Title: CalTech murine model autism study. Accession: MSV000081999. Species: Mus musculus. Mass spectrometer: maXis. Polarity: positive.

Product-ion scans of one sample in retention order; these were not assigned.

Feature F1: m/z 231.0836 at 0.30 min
picco 84.043: 29, picco 86.097: 65, picco 114.933: 33, picco 115.040: 37, picco 116.069: 53, picco 130.087: 27, picco 166.049: 29, picco 212.053: 38, picco 214.141: 35, picco 231.083: 1000

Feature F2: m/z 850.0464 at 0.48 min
picco 339.947: 48, picco 396.035: 43, picco 452.861: 58, picco 455.146: 51, picco 563.959: 62, picco 583.966: 43, picco 675.982: 100, picco 808.002: 1000, picco 808.996: 172, picco 850.051: 210

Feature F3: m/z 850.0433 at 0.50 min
picco 320.917: 60, picco 339.931: 99, picco 414.453: 64, picco 543.961: 62, picco 675.978: 138, picco 693.984: 51, picco 808.001: 1000, picco 808.998: 83, picco 810.003: 47, picco 850.034: 304

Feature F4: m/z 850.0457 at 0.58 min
picco 328.961: 98, picco 337.152: 61, picco 347.053: 63, picco 563.975: 90, picco 564.966: 68, picco 675.973: 94, picco 693.984: 61, picco 807.997: 1000, picco 809.011: 240, picco 850.046: 544

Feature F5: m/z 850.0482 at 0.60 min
picco 266.919: 58, picco 301.919: 63, picco 319.931: 62, picco 411.934: 65, picco 655.974: 120, picco 675.979: 265, picco 807.918: 103, picco 808.002: 1000, picco 809.006: 154, picco 850.054: 219

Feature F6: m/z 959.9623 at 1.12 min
picco 354.080: 158, picco 412.762: 122, picco 459.904: 117, picco 484.923: 122, picco 565.971: 113, picco 675.039: 104, picco 713.963: 108, picco 907.185: 108, picco 957.983: 365, picco 959.967: 1000

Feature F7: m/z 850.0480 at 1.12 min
picco 195.022: 65, picco 214.016: 61, picco 227.926: 58, picco 299.922: 68, picco 315.938: 63, picco 676.004: 79, picco 677.001: 66, picco 808.001: 1000, picco 809.000: 169, picco 850.055: 246

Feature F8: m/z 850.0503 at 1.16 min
picco 245.939: 114, picco 259.931: 52, picco 339.933: 56, picco 359.944: 73, picco 641.469: 56, picco 675.974: 115, picco 808.000: 1000, picco 809.002: 80, picco 810.454: 65, picco 850.051: 274

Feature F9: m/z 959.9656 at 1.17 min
picco 134.021: 107, picco 138.047: 138, picco 311.977: 121, picco 489.008: 112, picco 561.446: 125, picco 593.991: 112, picco 760.324: 112, picco 872.376: 121, picco 958.000: 393, picco 959.966: 1000

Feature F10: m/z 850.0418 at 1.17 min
picco 130.067: 47, picco 232.921: 51, picco 315.974: 58, picco 386.986: 58, picco 459.386: 53, picco 675.968: 123, picco 806.952: 49, picco 808.004: 1000, picco 809.005: 129, picco 850.044: 280

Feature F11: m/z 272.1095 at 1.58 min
picco 101.062: 132, picco 154.933: 110, picco 157.007: 118, picco 164.069: 127, picco 187.065: 114, picco 193.120: 114, picco 243.231: 193, picco 262.140: 145, picco 264.011: 110, picco 272.112: 1000

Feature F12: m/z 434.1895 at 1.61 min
picco 169.097: 306, picco 189.134: 165, picco 236.056: 133, picco 267.127: 149, picco 308.137: 149, picco 315.984: 153, picco 386.018: 141, picco 392.181: 169, picco 406.199: 149, picco 434.186: 1000
